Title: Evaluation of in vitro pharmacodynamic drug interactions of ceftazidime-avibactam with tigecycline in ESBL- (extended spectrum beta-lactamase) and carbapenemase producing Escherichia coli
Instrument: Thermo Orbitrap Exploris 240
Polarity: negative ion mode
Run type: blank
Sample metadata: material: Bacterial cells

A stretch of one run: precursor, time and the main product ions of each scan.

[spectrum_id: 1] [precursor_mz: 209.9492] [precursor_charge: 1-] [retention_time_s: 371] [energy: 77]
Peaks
61.988 | 100
89.090 | 8
124.031 | 9
136.827 | 8
209.950 | 18

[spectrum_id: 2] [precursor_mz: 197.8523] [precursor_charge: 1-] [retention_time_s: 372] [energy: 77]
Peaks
45.994 | 3
61.988 | 100
197.852 | 4

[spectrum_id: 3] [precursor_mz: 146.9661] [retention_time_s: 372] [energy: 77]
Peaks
45.994 | 4
61.988 | 100

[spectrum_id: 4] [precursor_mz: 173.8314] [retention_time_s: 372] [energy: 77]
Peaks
51.321 | 51
82.325 | 53
89.191 | 53
105.190 | 57
155.571 | 58
173.832 | 100

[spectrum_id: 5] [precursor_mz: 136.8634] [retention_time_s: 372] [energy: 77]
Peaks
50.045 | 6
91.968 | 6
94.974 | 6
136.863 | 100

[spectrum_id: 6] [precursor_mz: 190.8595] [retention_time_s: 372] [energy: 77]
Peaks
68.373 | 19
85.005 | 22
144.867 | 100
171.281 | 19
171.317 | 18

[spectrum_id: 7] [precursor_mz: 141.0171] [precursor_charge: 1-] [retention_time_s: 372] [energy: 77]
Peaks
51.659 | 32
59.014 | 100
60.017 | 83
75.846 | 36
97.398 | 37
108.670 | 36

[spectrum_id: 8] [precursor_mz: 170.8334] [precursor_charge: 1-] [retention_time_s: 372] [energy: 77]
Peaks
111.124 | 1
115.923 | 1
138.829 | 1
168.064 | 1
170.833 | 100

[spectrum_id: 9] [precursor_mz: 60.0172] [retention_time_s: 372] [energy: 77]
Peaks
59.014 | 1
60.017 | 100

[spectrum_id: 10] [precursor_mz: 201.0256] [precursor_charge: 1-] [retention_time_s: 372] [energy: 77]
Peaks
59.014 | 100
61.988 | 5
157.036 | 6
201.026 | 6

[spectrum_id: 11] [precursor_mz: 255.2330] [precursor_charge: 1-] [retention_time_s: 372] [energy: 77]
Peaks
95.308 | 3
255.233 | 100

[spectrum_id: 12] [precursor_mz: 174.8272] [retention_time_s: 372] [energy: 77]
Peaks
59.014 | 5
89.088 | 4
173.165 | 4
174.829 | 100

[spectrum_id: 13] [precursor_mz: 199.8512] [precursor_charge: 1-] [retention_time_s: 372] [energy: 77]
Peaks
45.994 | 3
61.988 | 100

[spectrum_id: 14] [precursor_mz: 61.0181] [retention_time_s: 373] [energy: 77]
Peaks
61.018 | 100

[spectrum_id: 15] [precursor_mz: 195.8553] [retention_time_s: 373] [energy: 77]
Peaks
45.994 | 4
61.988 | 100

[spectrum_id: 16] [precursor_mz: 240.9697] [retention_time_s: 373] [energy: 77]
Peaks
57.781 | 11
59.014 | 100
67.693 | 11
73.677 | 9

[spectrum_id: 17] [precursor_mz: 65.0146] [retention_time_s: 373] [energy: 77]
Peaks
58.982 | 6
65.015 | 100

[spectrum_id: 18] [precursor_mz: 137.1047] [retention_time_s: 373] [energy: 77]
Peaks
42.956 | 10
137.105 | 100

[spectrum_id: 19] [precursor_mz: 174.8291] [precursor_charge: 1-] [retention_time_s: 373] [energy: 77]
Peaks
49.082 | 5
52.455 | 4
54.889 | 4
85.180 | 4
95.124 | 4
174.829 | 100

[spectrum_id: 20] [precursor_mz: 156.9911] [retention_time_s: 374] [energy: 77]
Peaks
44.407 | 5
59.014 | 100
71.840 | 4

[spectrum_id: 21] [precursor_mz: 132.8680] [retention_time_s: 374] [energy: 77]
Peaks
42.723 | 3
79.339 | 3
82.600 | 3
132.868 | 100

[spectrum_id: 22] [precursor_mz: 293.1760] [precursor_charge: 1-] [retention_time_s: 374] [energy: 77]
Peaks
64.396 | 9
64.632 | 11
67.444 | 9
183.436 | 9
220.147 | 59
221.155 | 100
236.106 | 60

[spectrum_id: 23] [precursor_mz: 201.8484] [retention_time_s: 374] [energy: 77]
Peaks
45.993 | 5
59.014 | 73
60.017 | 7
61.988 | 100
158.039 | 5

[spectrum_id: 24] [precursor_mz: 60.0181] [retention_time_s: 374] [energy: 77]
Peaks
60.017 | 100

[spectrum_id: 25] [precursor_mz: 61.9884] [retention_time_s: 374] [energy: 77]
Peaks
45.994 | 7
61.988 | 100

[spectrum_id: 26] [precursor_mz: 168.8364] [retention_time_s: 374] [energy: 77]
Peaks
59.295 | 2
59.712 | 2
71.144 | 2
147.479 | 2
168.836 | 100

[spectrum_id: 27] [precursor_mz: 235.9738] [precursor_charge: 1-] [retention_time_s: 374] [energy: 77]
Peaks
59.014 | 100
63.061 | 7
83.972 | 6
125.861 | 7
130.070 | 7

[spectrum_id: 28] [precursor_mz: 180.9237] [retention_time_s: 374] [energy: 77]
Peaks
50.714 | 24
62.146 | 25
83.025 | 100
83.881 | 27

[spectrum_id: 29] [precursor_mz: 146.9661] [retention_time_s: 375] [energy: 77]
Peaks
45.994 | 4
61.988 | 100

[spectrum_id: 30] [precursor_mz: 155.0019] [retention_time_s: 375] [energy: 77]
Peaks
154.949 | 100

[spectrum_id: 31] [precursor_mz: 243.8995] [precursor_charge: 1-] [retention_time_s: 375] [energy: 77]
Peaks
61.988 | 100
175.837 | 9
197.908 | 12
233.212 | 9

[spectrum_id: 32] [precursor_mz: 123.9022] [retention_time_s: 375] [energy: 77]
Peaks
123.902 | 100

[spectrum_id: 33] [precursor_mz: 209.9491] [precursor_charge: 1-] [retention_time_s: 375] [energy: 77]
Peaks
53.381 | 8
61.988 | 100
103.377 | 7
178.954 | 6
209.949 | 12

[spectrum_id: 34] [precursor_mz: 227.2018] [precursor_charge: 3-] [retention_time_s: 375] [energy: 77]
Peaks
77.280 | 24
227.202 | 100
251.527 | 26
397.507 | 31
548.037 | 30

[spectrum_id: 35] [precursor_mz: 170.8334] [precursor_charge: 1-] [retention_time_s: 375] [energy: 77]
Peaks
69.063 | 1
105.231 | 1
170.834 | 100

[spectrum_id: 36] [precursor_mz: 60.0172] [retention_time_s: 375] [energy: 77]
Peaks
60.017 | 100

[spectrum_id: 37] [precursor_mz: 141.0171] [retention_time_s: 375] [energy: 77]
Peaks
59.014 | 100

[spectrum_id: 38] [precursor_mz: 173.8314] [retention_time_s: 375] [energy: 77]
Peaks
40.410 | 31
45.637 | 32
46.001 | 38
55.089 | 36
80.384 | 31
91.959 | 28
135.708 | 33
173.831 | 100

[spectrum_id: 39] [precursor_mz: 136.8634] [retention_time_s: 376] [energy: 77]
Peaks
42.888 | 7
45.099 | 6
50.361 | 6
57.835 | 7
60.483 | 6
80.341 | 7
136.863 | 100

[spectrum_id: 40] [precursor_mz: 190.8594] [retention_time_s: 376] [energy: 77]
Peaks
44.026 | 22
78.067 | 22
108.082 | 24
114.877 | 23
144.867 | 100
158.954 | 22

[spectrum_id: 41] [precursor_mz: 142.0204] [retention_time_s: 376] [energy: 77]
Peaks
40.053 | 38
42.967 | 31
48.981 | 33
59.014 | 86
60.017 | 100

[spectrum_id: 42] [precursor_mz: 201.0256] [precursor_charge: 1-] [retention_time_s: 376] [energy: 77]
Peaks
59.014 | 100
61.988 | 5
157.036 | 7
201.025 | 7

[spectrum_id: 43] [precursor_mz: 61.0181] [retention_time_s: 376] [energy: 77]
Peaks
61.018 | 100

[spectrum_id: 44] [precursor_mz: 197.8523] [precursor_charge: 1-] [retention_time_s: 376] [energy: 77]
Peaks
45.994 | 4
61.988 | 100

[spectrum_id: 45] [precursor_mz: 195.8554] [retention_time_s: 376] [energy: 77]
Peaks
45.994 | 6
61.988 | 100
195.857 | 2

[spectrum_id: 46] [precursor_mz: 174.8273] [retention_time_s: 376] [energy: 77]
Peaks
59.014 | 4
71.386 | 4
95.983 | 4
174.829 | 100

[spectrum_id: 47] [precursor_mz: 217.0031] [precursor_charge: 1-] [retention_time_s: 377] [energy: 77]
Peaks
59.014 | 100
174.993 | 32
217.003 | 11

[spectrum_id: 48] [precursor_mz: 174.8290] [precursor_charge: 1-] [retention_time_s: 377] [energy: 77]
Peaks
59.014 | 7
62.515 | 5
63.772 | 6
77.884 | 5
81.517 | 5
100.357 | 5
114.739 | 4
125.749 | 4
174.829 | 100

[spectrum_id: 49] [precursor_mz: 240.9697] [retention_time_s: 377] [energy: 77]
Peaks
59.014 | 100
63.994 | 10
95.081 | 10
220.188 | 12

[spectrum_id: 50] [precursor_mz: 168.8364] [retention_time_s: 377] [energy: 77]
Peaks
62.001 | 1
68.939 | 1
77.945 | 2
168.836 | 100

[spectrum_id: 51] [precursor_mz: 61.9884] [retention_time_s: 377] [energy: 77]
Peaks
45.994 | 8
61.988 | 100

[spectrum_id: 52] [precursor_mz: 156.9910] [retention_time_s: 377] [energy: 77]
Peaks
40.544 | 6
42.352 | 6
47.841 | 7
59.014 | 100
68.335 | 6
99.469 | 6
113.072 | 7
114.167 | 6
114.178 | 6

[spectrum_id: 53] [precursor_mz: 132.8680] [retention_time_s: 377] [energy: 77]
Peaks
42.486 | 3
45.432 | 2
52.104 | 2
66.741 | 3
72.657 | 2
97.981 | 3
132.868 | 100

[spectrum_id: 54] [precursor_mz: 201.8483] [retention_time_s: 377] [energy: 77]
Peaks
45.957 | 3
59.014 | 59
60.017 | 5
61.988 | 100
158.039 | 5
158.153 | 4

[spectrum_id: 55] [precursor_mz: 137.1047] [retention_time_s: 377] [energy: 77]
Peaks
93.910 | 14
112.928 | 14
137.105 | 100

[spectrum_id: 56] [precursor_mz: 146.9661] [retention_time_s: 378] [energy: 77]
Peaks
45.994 | 4
61.988 | 100

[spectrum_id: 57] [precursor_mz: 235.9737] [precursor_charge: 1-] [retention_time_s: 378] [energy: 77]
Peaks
59.014 | 100
70.726 | 8
173.299 | 9
234.264 | 7

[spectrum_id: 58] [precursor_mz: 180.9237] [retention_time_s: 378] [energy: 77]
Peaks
42.698 | 23
43.355 | 27
55.060 | 21
75.683 | 28
83.025 | 100
151.311 | 24
180.924 | 24

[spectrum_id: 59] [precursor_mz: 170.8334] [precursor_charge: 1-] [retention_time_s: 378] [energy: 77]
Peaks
170.833 | 100
171.104 | 1

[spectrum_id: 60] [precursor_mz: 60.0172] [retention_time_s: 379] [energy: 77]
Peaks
59.014 | 1
60.017 | 100
